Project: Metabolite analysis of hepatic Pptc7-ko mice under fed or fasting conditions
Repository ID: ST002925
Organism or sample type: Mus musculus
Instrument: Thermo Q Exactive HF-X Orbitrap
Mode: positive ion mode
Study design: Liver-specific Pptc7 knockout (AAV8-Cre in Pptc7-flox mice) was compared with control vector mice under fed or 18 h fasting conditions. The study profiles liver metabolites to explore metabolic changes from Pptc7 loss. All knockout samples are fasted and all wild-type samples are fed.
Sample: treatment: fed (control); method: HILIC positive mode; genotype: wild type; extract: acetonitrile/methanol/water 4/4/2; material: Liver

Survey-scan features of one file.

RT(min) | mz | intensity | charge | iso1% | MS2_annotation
7.38 | 810.5988 | 1.2e8 | 1 | 49 | PC 38:4, C46H84NO8P [M+H]+
7.38 | 828.5499 | 4.7e7 | 1 | 51 |
7.38 | 844.5239 | 6.8e6 | 1 | 59 |
7.38 | 796.5821 | 4.5e6 | 1 | 45 |
7.39 | 804.5510 | 3.7e7 | 1 | 53 |
7.40 | 782.5681 | 2.8e8 | 1 | 46 |
7.41 | 812.6105 | 2.4e7 | 1 | 48 | PC 38:3, C46H86NO8P [M+H]+
7.41 | 802.5348 | 6.1e6 | 1 | 53 |
7.41 | 820.5231 | 4.5e6 | 1 | 38 | C42H81KNNaO8P+
7.42 | 784.5820 | 1.5e8 | 1 | 46 |
7.43 | 786.5985 | 1.5e8 | 1 | 46 | C44H85NO8P+
7.44 | 756.5526 | 6.5e7 | 1 | 47 |
7.44 | 772.5828 | 7.9e6 | 1 | 41 | C43H83NO8P+
7.44 | 778.5351 | 7.6e6 | 1 | 52 | C42H78NO8P [M+Na]+
7.44 | 758.5681 | 6.6e8 | 1 | 47 | C42H81NO8P+
7.44 | 184.0730 | 4.7e6 | 1 | 8 | C5H15NO4P+
7.45 | 780.5508 | 8.0e7 | 1 | 46 | C42H80NO8P [M+Na]+
7.45 | 796.5235 | 1.0e7 | 1 | 51 |
7.45 | 744.5529 | 5.3e6 | 1 | 37 | C41H78NO8P [M+H]+
7.47 | 732.5526 | 4.4e7 | 1 | 48 |
7.47 | 181.0282 | 2.7e7 | 1 | 8 |
7.47 | 734.5672 | 2.1e7 | 1 | 41 |
7.47 | 199.9988 | 1.5e7 | 1 | 7 |
7.47 | 754.5349 | 1.1e7 | 1 | 46 |
7.47 | 730.5369 | 1.0e7 | 1 | 41 | C40H77NO8P+
7.47 | 199.0009 | 8.9e6 | 1 | 7 |
7.47 | 222.0546 | 8.5e6 | 1 | 9 |
7.48 | 398.3258 | 7.2e6 | 1 | 26 | CAR 16:1, C23H43NO4 [M+H]+
7.48 | 400.3415 | 7.2e6 | 1 | 26 |
7.48 | 424.3413 | 4.2e6 | 1 | 28 |
7.49 | 222.0046 | 5.7e6 | - | - |
7.51 | 190.1257 | 1.3e7 | 1 | 9 |
7.54 | 83.0609 | 8.9e6 | - | - |
7.54 | 105.0426 | 7.9e6 | 1 | 5 |
7.55 | 245.1856 | 2.6e7 | 1 | 13 |
7.55 | 104.9926 | 1.2e7 | - | - |
7.55 | 146.0187 | 7.7e6 | - | - |
7.58 | 262.9811 | 4.0e6 | 1 | 8 |
7.68 | 149.0183 | 4.2e6 | 1 | 4 |
7.69 | 186.9951 | 7.5e6 | - | - |
7.69 | 268.9979 | 4.6e6 | 1 | 7 |
7.74 | 158.1538 | 5.7e7 | 1 | 10 |
7.77 | 426.3570 | 3.1e7 | 1 | 27 | C25H48NO4+
7.77 | 721.5058 | 1.0e7 | 1 | 53 |
7.78 | 424.3413 | 2.6e7 | 1 | 27 | C25H46NO4+
7.79 | 176.1278 | 9.7e6 | 1 | 8 |
7.80 | 400.3415 | 4.6e7 | 1 | 26 | C23H46NO4+
7.80 | 663.4527 | 6.2e6 | 1 | 47 | Tris(2,4-di-tert-butylphenyl)phosphate, C42H63O4P [M+H]+
7.80 | 422.3254 | 4.3e6 | 1 | 26 | C25H44NO4+
7.81 | 398.3258 | 4.9e7 | 1 | 25 | C23H44NO4 [M]+
7.81 | 135.0027 | 1.9e7 | - | - |
7.81 | 176.0291 | 4.2e6 | - | - |
7.81 | 526.2921 | 4.1e6 | 1 | 30 | C27H45NO7P+
7.81 | 396.3102 | 7.9e6 | 1 | 24 | CAR 16:2, C23H41NO4 [M+H]+
7.82 | 382.2944 | 8.0e6 | 1 | 21 | CAR 15:2, C22H39NO4 [M+H]+
7.82 | 568.3389 | 7.5e6 | 1 | 30 | LPC 22:6, C30H50NO7P [M+H]+
7.85 | 164.0560 | 1.4e8 | 1 | 6 |
7.85 | 372.3102 | 2.8e7 | 1 | 22 |
7.85 | 370.2946 | 1.7e7 | 1 | 22 |
7.86 | 544.3387 | 1.4e7 | 1 | 31 |
7.87 | 524.3705 | 2.8e7 | 1 | 29 | LPC 18:0, C26H54NO7P [M+H]+
7.87 | 546.3528 | 8.8e6 | 1 | 29 | LPC 18:0, C26H54NO7P [M+Na]+
7.88 | 522.3552 | 1.3e7 | 1 | 31 |
7.88 | 703.5737 | 8.0e6 | 1 | 47 |
7.88 | 454.2921 | 6.3e6 | 1 | 22 | LPE 16:0, C21H44NO7P [M+H]+
7.91 | 520.3395 | 2.8e7 | 1 | 31 | LPC 18:2, C26H50NO7P [M+H]+
7.91 | 542.3213 | 9.0e6 | 1 | 27 | C26H50NO7P [M+Na]+
7.91 | 118.1228 | 5.7e6 | 1 | 9 | C6H16NO+
7.91 | 344.2790 | 5.1e6 | 1 | 20 |
7.92 | 496.3392 | 1.1e8 | 1 | 27 | LPC 16:0, C24H50NO7P [M+H]+
7.92 | 518.3213 | 3.4e7 | 1 | 27 | LPC 16:0, C24H50NO7P [M+Na]+
7.93 | 205.1545 | 4.8e7 | 1 | 9 | C9H21N2O3+
7.93 | 116.0708 | 1.2e7 | 1 | 5 | C5H10NO2+
7.93 | 234.1519 | 4.9e6 | 1 | 14 |
7.95 | 568.3392 | 7.1e6 | 1 | 38 | LPC 22:6, C30H50NO7P [M+H]+
7.95 | 146.0187 | 6.7e6 | - | - |
7.95 | 186.9951 | 6.4e6 | 1 | 4 |
7.96 | 104.9926 | 9.8e6 | - | - |
7.98 | 90.0918 | 1.6e7 | 1 | 4 |
7.98 | 150.0946 | 1.6e8 | 1 | 6 | C6H16NOS+
7.99 | 522.3552 | 9.3e6 | 1 | 28 | LPC 18:1, C26H52NO7P [M+H]+
7.99 | 316.2477 | 8.7e6 | 1 | 19 | CAR 10:0, C17H33NO4 [M+H]+
8.01 | 520.3393 | 2.8e7 | 1 | 28 | LPC 18:2, C26H50NO7P [M+H]+
8.01 | 314.2320 | 8.2e6 | 1 | 18 | CAR 10:1, C17H32NO4 [M]+
8.02 | 116.1071 | 4.9e6 | 1 | 7 | C6H14NO+
8.06 | 568.3391 | 1.3e7 | 1 | 33 | LPC 22:6, C30H50NO7P [M+H]+
8.07 | 544.3389 | 1.4e7 | 1 | 31 | LPC 20:4, C28H50NO7P [M+H]+
8.07 | 144.9820 | 8.6e6 | 1 | 4 |
8.10 | 524.3703 | 7.0e7 | 1 | 28 | LPC 18:0, C26H54NO7P [M+H]+
8.10 | 522.3550 | 3.6e7 | 1 | 29 | LPC 18:1, C26H52NO7P [M+H]+
8.10 | 546.3534 | 7.4e6 | 1 | 30 | LPC 18:0, C26H54NO7P [M+Na]+
8.11 | 416.3364 | 5.3e6 | 1 | 29 |
8.12 | 520.3392 | 9.6e7 | 1 | 28 | LPC 18:2, C26H50NO7P [M+H]+
8.12 | 288.2164 | 1.5e7 | 1 | 15 |
8.12 | 414.3207 | 7.1e6 | 1 | 21 | CAR 16:1;O, C23H43NO5 [M+H]+
8.13 | 542.3209 | 2.1e7 | 1 | 30 | C26H50NO7P [M+Na]+
8.14 | 496.3390 | 3.8e8 | 1 | 27 | LPC 16:0, C24H50NO7P [M+H]+
8.14 | 518.3210 | 1.2e8 | 1 | 27 | LPC 16:0, C24H50NO7P [M+Na]+
8.14 | 534.2947 | 8.1e6 | 1 | 27 |
8.14 | 494.3235 | 1.0e7 | 1 | 25 |
8.14 | 104.1073 | 8.8e6 | 1 | 6 | C5H14NO [M]+
8.16 | 721.5056 | 6.3e6 | 1 | 50 |
8.17 | 142.1225 | 1.3e7 | 1 | 8 | C8H16NO+
8.21 | 166.0860 | 4.1e7 | 1 | 10 | C9H12NO2+
8.21 | 120.0808 | 1.8e7 | 1 | 9 | C8H10N+
8.21 | 210.0498 | 4.7e6 | 1 | 10 |
8.28 | 156.1381 | 6.1e6 | 1 | 9 |
8.28 | 129.1022 | 5.1e6 | 1 | 7 |
8.29 | 118.1228 | 1.4e7 | 1 | 7 | C6H16NO+
8.33 | 260.1852 | 5.5e6 | 1 | 14 |
8.35 | 130.1226 | 2.9e7 | 1 | 7 | C7H16NO+
8.36 | 115.0867 | 5.5e6 | 1 | 5 | C5H11N2O+
8.38 | 132.1019 | 8.3e7 | 1 | 7 |
8.38 | 176.0655 | 9.5e6 | 1 | 7 |
8.39 | 218.1747 | 9.2e6 | 1 | 12 | C11H24NO3+
8.40 | 88.0761 | 1.9e7 | 1 | 5 |
8.45 | 86.0969 | 5.5e7 | 1 | 6 |
8.48 | 148.0247 | 9.8e6 | 1 | 6 |
8.52 | 174.1488 | 3.1e8 | 1 | 10 |
8.53 | 205.0969 | 1.4e7 | 1 | 14 | C11H13N2O2+
8.53 | 188.0703 | 1.1e7 | 1 | 13 |
8.58 | 134.1174 | 1.2e7 | 1 | 6 | C6H16NO2+
8.59 | 102.0917 | 1.4e7 | 1 | 6 |
8.59 | 176.0655 | 6.0e6 | 1 | 6 |
8.67 | 104.1073 | 4.8e6 | - | - | C5H14NO [M]+
8.69 | 116.1071 | 6.7e6 | 1 | 6 | C6H14NO+
8.80 | 186.9950 | 6.7e6 | - | - |
8.82 | 104.9926 | 1.0e7 | - | - |
8.82 | 146.0186 | 6.3e6 | 1 | 5 |
8.86 | 232.1540 | 3.0e7 | 1 | 12 | C11H22NO4+
8.86 | 150.0581 | 9.8e6 | 1 | 6 | Methionine, C5H11NO2S [M+H]+
8.88 | 105.0426 | 7.4e6 | 1 | 5 |
8.97 | 103.0869 | 4.3e6 | 1 | 5 | C4H11N2O+
9.00 | 262.9810 | 5.3e6 | 1 | 7 |
9.01 | 222.0546 | 1.1e7 | 1 | 9 |
9.01 | 222.0046 | 8.7e6 | 1 | 7 |
9.04 | 150.1123 | 1.5e7 | 1 | 6 |
9.04 | 165.0507 | 1.3e7 | 1 | 3 |
9.04 | 172.0941 | 4.4e6 | 1 | 7 |
9.06 | 144.1018 | 4.4e7 | 1 | 8 |
9.06 | 181.0281 | 3.6e7 | 1 | 7 |
9.07 | 148.1330 | 2.1e7 | 1 | 7 | C7H18NO2+
9.08 | 132.1018 | 1.3e7 | 1 | 6 | C6H14NO2+
9.12 | 178.1435 | 6.3e6 | 1 | 8 |
9.17 | 265.1112 | 1.9e7 | 1 | 12 | C12H17N4OS+
9.17 | 122.0713 | 8.9e6 | 1 | 7 | C6H8N3+
9.17 | 177.1343 | 4.5e6 | - | - | C6H17N4O2+
9.19 | 211.0995 | 4.4e6 | 1 | 9 | C8H19O4S+
9.20 | 72.0813 | 4.6e6 | - | - |
9.21 | 176.1391 | 1.2e7 | 1 | 8 | C7H18N3O2+
9.24 | 118.0864 | 5.0e8 | 1 | 6 |
9.24 | 72.0813 | 6.2e6 | 1 | 5 |
9.25 | 140.0681 | 4.7e8 | 1 | 6 |
9.25 | 257.1466 | 8.4e7 | 1 | 11 | C10H22N2NaO4+
9.25 | 156.0418 | 2.9e7 | 1 | 5 |
9.25 | 181.0944 | 1.4e7 | 1 | 8 |
9.25 | 74.0970 | 5.2e6 | 1 | 5 |
9.33 | 104.1073 | 6.2e8 | 1 | 0 | C5H14NO [M]+
9.33 | 105.1105 | 3.8e7 | 1 | 2 |
9.33 | 160.0366 | 2.7e7 | 1 | 8 | C7H7NNaO2+
9.33 | 138.0548 | 1.1e7 | 1 | 7 | C7H8NO2+
9.33 | 244.0787 | 4.4e6 | - | - | C8H15NNaO6+
9.35 | 203.0522 | 2.5e7 | 1 | 7 |
9.37 | 218.1383 | 2.7e7 | 1 | 12 |
9.41 | 134.1175 | 2.3e8 | 1 | 7 | C6H16NO2+
9.41 | 182.0809 | 1.1e7 | 1 | 10 | Tyrosine, C9H11NO3 [M+H]+
9.44 | 105.0425 | 6.4e6 | - | - |
9.47 | 211.0685 | 7.7e6 | 1 | 7 |
9.49 | 130.0861 | 5.8e6 | 1 | 7 | C6H12NO2+
9.49 | 122.0811 | 4.0e6 | 1 | 5 |
9.55 | 105.0425 | 7.5e6 | - | - |
9.57 | 204.1339 | 6.5e6 | 1 | 8 | C8H18N3O3+
9.61 | 104.9925 | 5.8e6 | 1 | 3 |
9.62 | 138.0548 | 3.2e7 | 1 | 8 | C7H8NO2+
9.62 | 137.0707 | 7.4e6 | 1 | 7 | 1-Methylnicotinamide, C7H9N2O [M]+
9.62 | 160.0366 | 5.2e6 | 1 | 8 | C7H7NNaO2+
9.74 | 104.0709 | 2.5e7 | 1 | 5 |
9.78 | 116.0708 | 9.5e7 | 1 | 6 |
9.78 | 70.0657 | 8.2e6 | 1 | 4 |
9.79 | 183.0431 | 1.3e7 | 1 | 4 | C4H11N2O4S+
9.86 | 141.0656 | 2.1e7 | 1 | 7 |
9.86 | 123.0553 | 4.7e6 | 1 | 6 |
9.89 | 262.1644 | 1.6e7 | 1 | 13 | CAR 5:0;O, C12H23NO5 [M+H]+
9.89 | 168.0435 | 6.5e6 | 1 | 3 |
9.89 | 144.9820 | 5.9e6 | 1 | 4 |
9.93 | 167.0735 | 4.5e7 | - | - |
9.95 | 291.1045 | 5.3e6 | 1 | 11 | C10H20NaO8+
9.96 | 247.0574 | 1.1e7 | 1 | 6 |
9.98 | 786.1635 | 1.0e7 | 1 | 34 |
9.99 | 88.0761 | 6.2e6 | 1 | 5 |
9.99 | 146.0810 | 4.9e6 | 1 | 6 | C6H12NO3+
10.00 | 106.0866 | 5.6e7 | 1 | 5 | C4H12NO2+
10.03 | 368.0938 | 4.1e6 | 1 | 13 |
10.06 | 120.1020 | 6.7e6 | 1 | 6 | C5H14NO2+
10.06 | 143.0813 | 4.9e6 | 1 | 6 |
10.07 | 161.0918 | 5.3e6 | 1 | 6 |
10.09 | 148.0036 | 1.3e7 | - | - |
10.09 | 523.0471 | 4.9e6 | - | - |
10.09 | 773.0757 | 4.3e6 | 1 | 21 |
10.09 | 398.0325 | 4.1e6 | 1 | 7 |
10.12 | 376.0504 | 1.0e7 | 1 | 7 |
10.13 | 126.0220 | 8.2e8 | 1 | 0 | C2H8NO3S+
10.13 | 167.0482 | 1.2e8 | 1 | 4 | C4H11N2O3S+
10.13 | 251.0361 | 9.5e7 | 1 | 4 | C4H15N2O6S2+
10.13 | 501.0651 | 3.1e7 | 1 | 12 |
10.13 | 143.0483 | 2.4e7 | 1 | 3 | C2H11N2O3S+
10.13 | 626.0795 | 2.3e7 | 1 | 15 |
10.13 | 127.0252 | 2.0e7 | - | - |
10.13 | 751.0939 | 8.0e6 | 1 | 24 |
10.13 | 127.0212 | 6.8e6 | - | - |
10.13 | 876.1082 | 6.4e6 | 1 | 36 |
10.13 | 108.0115 | 5.5e6 | - | - |
10.16 | 350.1009 | 6.6e6 | 1 | 13 |
10.17 | 204.1228 | 1.3e9 | 1 | 10 | C9H18NO4+
10.17 | 145.0493 | 5.1e6 | 1 | 7 | C6H9O4+
10.17 | 144.1017 | 4.4e6 | 1 | 9 |
10.18 | 288.0741 | 8.3e7 | - | - |
10.18 | 85.0288 | 1.9e7 | 1 | 4 |
10.18 | 168.0322 | 5.4e6 | - | - |
10.20 | 574.0937 | 2.8e7 | 1 | 19 |
10.21 | 270.0636 | 9.5e6 | 1 | 9 |
10.21 | 169.9855 | 8.0e6 | - | - |
10.21 | 289.0777 | 7.2e6 | - | - |
10.21 | 310.0560 | 6.7e6 | 1 | 10 |
10.22 | 385.1280 | 2.5e7 | 1 | 15 | S-adenosylhomocysteine, C14H20N6O5S [M+H]+
10.22 | 259.0919 | 1.6e7 | 1 | 9 | C10H15N2O6+
10.22 | 136.0616 | 7.0e6 | 1 | 6 | C5H6N5+
10.24 | 248.1488 | 1.1e8 | 1 | 12 | CAR 4:0;O, C11H21NO5 [M+H]+
10.24 | 120.1020 | 1.0e7 | 1 | 5 | C5H14NO2+
10.25 | 181.0281 | 7.5e6 | 1 | 7 |
10.26 | 106.0865 | 1.0e7 | 1 | 5 | C4H12NO2+
10.29 | 132.0654 | 1.1e7 | 1 | 5 |
10.29 | 350.1010 | 5.3e6 | 1 | 13 |
10.29 | 169.9856 | 4.7e6 | - | - |
10.30 | 83.0609 | 9.4e6 | 1 | 5 |
10.32 | 130.0862 | 2.7e7 | 1 | 7 | C6H12NO2+
10.32 | 666.1313 | 1.1e7 | 1 | 26 |
10.32 | 132.1018 | 9.0e6 | 1 | 6 | C6H14NO2+
10.32 | 188.1278 | 5.5e6 | 1 | 10 | C9H18NO3+
10.33 | 129.0659 | 4.2e7 | 1 | 5 |
10.33 | 143.0814 | 1.2e7 | 1 | 6 |
10.33 | 175.1075 | 5.1e6 | 1 | 7 |
10.33 | 120.0656 | 2.6e7 | 1 | 5 |
10.33 | 204.0978 | 1.1e7 | 1 | 8 |
10.33 | 102.0553 | 4.3e6 | 1 | 4 |
10.37 | 104.0709 | 1.6e7 | 1 | 5 |
10.37 | 133.0607 | 7.5e6 | 1 | 6 |
10.39 | 90.0555 | 1.9e8 | 1 | 0 |
10.39 | 91.0587 | 7.2e6 | 1 | 1 |
10.39 | 131.0815 | 9.0e6 | - | - | C5H11N2O2+
10.44 | 270.0637 | 1.2e7 | 1 | 9 |
10.44 | 194.1173 | 1.1e7 | 1 | 12 |
10.44 | 288.0742 | 9.6e6 | 1 | 8 | C8H18NO8S+
10.47 | 263.1457 | 4.4e6 | 1 | 11 | C8H19N6O4+
10.47 | 322.1061 | 4.3e6 | - | - |
10.48 | 132.0768 | 6.5e8 | 1 | 0 |
10.48 | 133.0799 | 3.0e7 | 1 | 1 |
10.48 | 148.0788 | 7.9e6 | 1 | 7 | C6H14NOS+
10.48 | 133.0737 | 7.6e6 | 1 | 4 |
10.48 | 154.0584 | 7.0e6 | 1 | 5 |
10.50 | 248.1488 | 7.2e6 | 1 | 11 | CAR 4:0;O, C11H21NO5 [M+H]+
10.53 | 362.2166 | 5.3e6 | 1 | 21 | C17H32NO7+
10.55 | 114.0663 | 5.1e6 | - | - |
10.56 | 129.0658 | 7.2e6 | 1 | 6 | C5H9N2O2+
10.58 | 251.0692 | 5.7e6 | - | - |
10.59 | 252.0773 | 4.4e7 | 1 | 9 |
10.59 | 288.1007 | 1.2e7 | 1 | 10 | C11H18N3O4S+
10.59 | 481.1655 | 1.1e7 | 1 | 23 |
10.59 | 245.1062 | 7.0e6 | 1 | 9 | C9H17N4O2S+
10.59 | 268.0511 | 6.2e6 | 1 | 8 |
10.59 | 272.1235 | 4.7e6 | 1 | 14 |
10.59 | 810.1315 | 4.1e6 | 1 | 26 | Acetyl-CoA, C23H38N7O17P3S [M+H]+
10.60 | 230.0955 | 2.0e8 | 1 | 9 | C9H16N3O2S+
10.60 | 457.1678 | 4.9e7 | 1 | 20 |
10.60 | 459.1833 | 1.7e7 | 1 | 20 |
10.60 | 186.1057 | 3.0e7 | 1 | 8 |
10.60 | 152.0486 | 1.5e7 | 1 | 3 |
10.60 | 244.0746 | 9.4e6 | 1 | 6 |
10.60 | 127.0324 | 5.5e6 | 1 | 5 |
10.61 | 118.0612 | 7.8e7 | 1 | 3 | C3H8N3O2+
10.61 | 337.0991 | 1.1e7 | 1 | 11 |
10.61 | 312.1159 | 7.7e6 | 1 | 11 |
10.61 | 198.1234 | 7.5e6 | 1 | 9 |
10.61 | 261.1011 | 5.7e6 | 1 | 8 |
10.61 | 229.0877 | 4.4e6 | 2 | 15 |
10.62 | 110.0272 | 3.7e7 | 1 | 2 |
10.62 | 560.0782 | 3.1e7 | 1 | 17 | C15H24N5O14P2+
10.62 | 160.0966 | 3.0e7 | 1 | 8 |
10.63 | 290.1341 | 7.6e7 | 1 | 12 |
10.63 | 176.1027 | 1.3e7 | 1 | 7 |
10.63 | 267.1333 | 6.6e6 | - | - |
10.65 | 309.1284 | 1.1e7 | 1 | 12 |
10.65 | 608.0880 | 2.0e7 | 1 | 19 |
10.65 | 204.0864 | 1.1e7 | 1 | 8 | C8H14NO5+
10.65 | 138.0548 | 8.7e6 | 1 | 7 | C7H8NO2+
10.65 | 118.0863 | 6.9e6 | 1 | 6 |
10.65 | 186.0758 | 6.3e6 | 1 | 8 |
10.67 | 915.1710 | 7.9e6 | 1 | 37 |
10.69 | 100.0219 | 5.7e6 | 1 | 5 |
10.71 | 308.0907 | 9.4e8 | 1 | 11 |
10.71 | 330.0723 | 3.0e7 | 1 | 11 |
10.71 | 615.1740 | 1.7e7 | 1 | 28 |
10.71 | 179.0482 | 1.6e7 | 1 | 7 |
10.71 | 233.0587 | 8.8e6 | 1 | 11 |
10.72 | 147.0763 | 7.6e8 | 1 | 6 | C5H10N2O3 [M+H]+
10.72 | 130.0499 | 3.6e8 | 1 | 5 |
10.72 | 84.0449 | 7.8e7 | 1 | 5 |
10.72 | 171.0761 | 5.2e7 | 1 | 7 | C7H11N2O3+
10.72 | 101.0712 | 8.9e6 | 1 | 4 | C4H9N2O+
10.72 | 148.0735 | 5.9e6 | 1 | 6 |
10.73 | 768.1213 | 7.0e6 | 1 | 22 | Coenzyme a, C21H36N7O16P3S [M+H]+
10.77 | 176.1279 | 8.1e6 | 1 | 9 | C8H18NO3+
10.78 | 132.0767 | 9.9e7 | 1 | 5 | C4H10N3O2+
10.78 | 129.0659 | 6.2e7 | 1 | 5 | C5H10N2O3 [M+H-H2O]+
10.78 | 83.0609 | 1.2e7 | 1 | 5 |
10.81 | 316.1750 | 1.6e7 | 1 | 17 | CAR 8:2;O2, C15H25NO6 [M+H]+
10.82 | 146.0924 | 2.9e8 | 1 | 6 | 4-guanidinobutanoic acid, C5H11N3O2 [M+H]+
10.83 | 318.1906 | 2.1e7 | 1 | 15 |
10.85 | 405.0088 | 5.9e7 | 1 | 11 | Uridine 5'-diphosphate, C9H14N2O12P2 [M+H]+
10.85 | 104.0709 | 4.3e7 | 1 | 5 |
10.85 | 584.0881 | 2.1e7 | 1 | 17 | Uridine diphosphate glucose, C15H24N2O17P2 [M+NH4]+
10.85 | 422.0353 | 1.0e7 | 1 | 9 |
10.85 | 133.0607 | 9.4e6 | 1 | 5 |
10.85 | 589.0436 | 6.2e6 | 1 | 19 | Uridine diphosphate glucose, C15H24N2O17P2 [M+Na]+
10.85 | 809.0106 | 4.4e6 | 1 | 24 |
10.85 | 97.0288 | 4.3e6 | 1 | 7 |
10.87 | 714.1144 | 1.2e7 | 1 | 23 |
10.88 | 102.0553 | 1.4e7 | 1 | 4 |
10.88 | 76.0399 | 1.1e7 | 1 | 2 |
10.88 | 219.0972 | 7.0e6 | 1 | 9 |
10.89 | 148.0603 | 3.4e8 | 1 | 6 | C5H9NO4 [M+H]+
10.89 | 249.1077 | 7.5e6 | 1 | 11 |
10.91 | 106.0501 | 1.1e7 | 1 | 3 |
10.92 | 664.1155 | 1.4e8 | 1 | 26 |
10.92 | 134.0447 | 1.9e7 | 1 | 5 |
10.93 | 686.0972 | 6.2e6 | 1 | 23 |
10.93 | 212.0947 | 5.1e6 | 1 | 9 | C7H18NO4S+
10.95 | 123.0553 | 1.9e7 | 1 | 7 |
10.95 | 170.0921 | 1.5e7 | 1 | 8 |
10.95 | 302.1592 | 1.3e7 | 1 | 15 | CAR 7:2;O2, C14H23NO6 [M+H]+
10.95 | 284.1252 | 6.8e6 | 1 | 11 |
10.96 | 441.1543 | 9.0e6 | 1 | 19 |
10.98 | 426.0468 | 1.6e7 | 1 | 14 |
10.98 | 348.0698 | 2.6e8 | 1 | 11 |
10.98 | 695.1323 | 1.0e7 | 1 | 26 |
10.98 | 370.0516 | 7.7e6 | 1 | 10 | adenosine 5'-monophosphate, C10H14N5O7P [M+Na]+
10.98 | 667.0820 | 7.2e6 | 1 | 24 |
10.99 | 136.0616 | 2.5e7 | 1 | 6 |
10.99 | 175.0711 | 1.5e7 | 1 | 7 |
11.00 | 248.0947 | 9.6e6 | 1 | 12 | C10H18NO4S+
11.01 | 156.0766 | 1.3e8 | 1 | 7 |
11.01 | 110.0715 | 2.1e7 | 1 | 5 | C5H8N3+
11.02 | 88.0761 | 4.6e6 | 1 | 6 |
11.03 | 333.1398 | 4.7e7 | 1 | 12 | C12H21N4O7+
11.04 | 176.0664 | 8.3e7 | 1 | 6 | Guanidinosuccinate, C5H9N3O4 [M+H]+
11.05 | 306.1290 | 7.1e6 | 1 | 12 |
11.05 | 324.0585 | 5.5e6 | 1 | 9 |
11.08 | 162.0758 | 4.0e7 | 1 | 7 |
11.08 | 144.0653 | 7.6e6 | 1 | 7 | C6H10NO3+
11.09 | 176.1027 | 1.8e7 | 1 | 6 | Citrulline, C6H13N3O3 [M+H]+
11.09 | 159.0762 | 9.6e6 | 1 | 6 |
11.10 | 90.0554 | 3.8e7 | 1 | 3 |
11.11 | 304.1749 | 1.1e8 | 1 | 16 | CAR 7:1;O2, C14H25NO6 [M+H]+
11.11 | 334.1853 | 6.1e7 | 1 | 17 |
11.12 | 76.0762 | 3.8e7 | 1 | 4 |
11.14 | 205.0816 | 3.2e7 | 1 | 8 | Glutamylglycine, C7H12N2O5 [M+H]+
11.17 | 325.0425 | 1.4e7 | 1 | 9 |
11.18 | 118.0864 | 4.2e8 | 1 | 6 |
11.18 | 100.0760 | 5.9e7 | 1 | 5 |
11.18 | 87.0445 | 1.5e7 | 1 | 4 |
11.21 | 405.0087 | 1.8e7 | 1 | 11 | Uridine 5'-diphosphate, C9H14N2O12P2 [M+H]+
11.21 | 598.0672 | 8.6e6 | 1 | 17 | C15H26N3O18P2+
11.23 | 189.1229 | 4.3e6 | 1 | 9 |
11.26 | 162.1123 | 1.7e9 | 1 | 8 | C7H16NO3+
11.26 | 428.0360 | 6.0e7 | 1 | 11 |
11.26 | 163.1093 | 6.6e6 | 1 | 5 |
11.26 | 450.0179 | 5.6e6 | 1 | 10 | Adenosine 5'-diphosphate, C10H15N5O10P2 [M+Na]+
11.28 | 137.0456 | 8.1e6 | 1 | 5 |
11.29 | 349.0537 | 1.2e7 | 1 | 10 |
11.31 | 173.0206 | 1.8e7 | 1 | 4 | C3H10O6P+
11.31 | 140.0105 | 6.8e6 | - | - |
11.31 | 98.9845 | 5.4e6 | - | - |
11.34 | 248.1124 | 4.4e7 | 1 | 11 | Malonylcarnitine, C10H17NO6 [M+H]+
11.36 | 216.0628 | 7.9e7 | 1 | 6 |
11.36 | 104.0709 | 2.6e7 | 1 | 5 |
11.36 | 238.0446 | 8.9e6 | 1 | 6 |
11.36 | 86.0605 | 6.8e6 | 1 | 4 |
11.36 | 87.0445 | 5.5e6 | 1 | 5 |
11.36 | 198.0522 | 4.0e6 | 1 | 6 |
11.37 | 170.0921 | 9.6e6 | 1 | 8 | 3-methylhistidine, C7H11N3O2 [M+H]+
11.37 | 258.1096 | 5.0e6 | 1 | 10 | C8H21NO6P+
11.38 | 132.1018 | 1.7e7 | 1 | 6 | C6H14NO2+
11.41 | 334.1852 | 9.8e6 | 1 | 17 |
11.43 | 290.1593 | 2.8e8 | 1 | 14 | CAR 6:1;O2, C13H23NO6 [M+H]+
11.44 | 222.0790 | 1.5e7 | 1 | 8 | C8H16NO4S+
11.46 | 508.0024 | 1.8e7 | 1 | 11 |
11.46 | 181.0281 | 7.1e6 | 1 | 7 |
11.48 | 156.0766 | 5.2e7 | 1 | 7 |
11.48 | 136.0616 | 1.5e7 | 1 | 6 | C5H6N5+
11.48 | 110.0715 | 9.5e6 | 1 | 5 | C5H8N3+
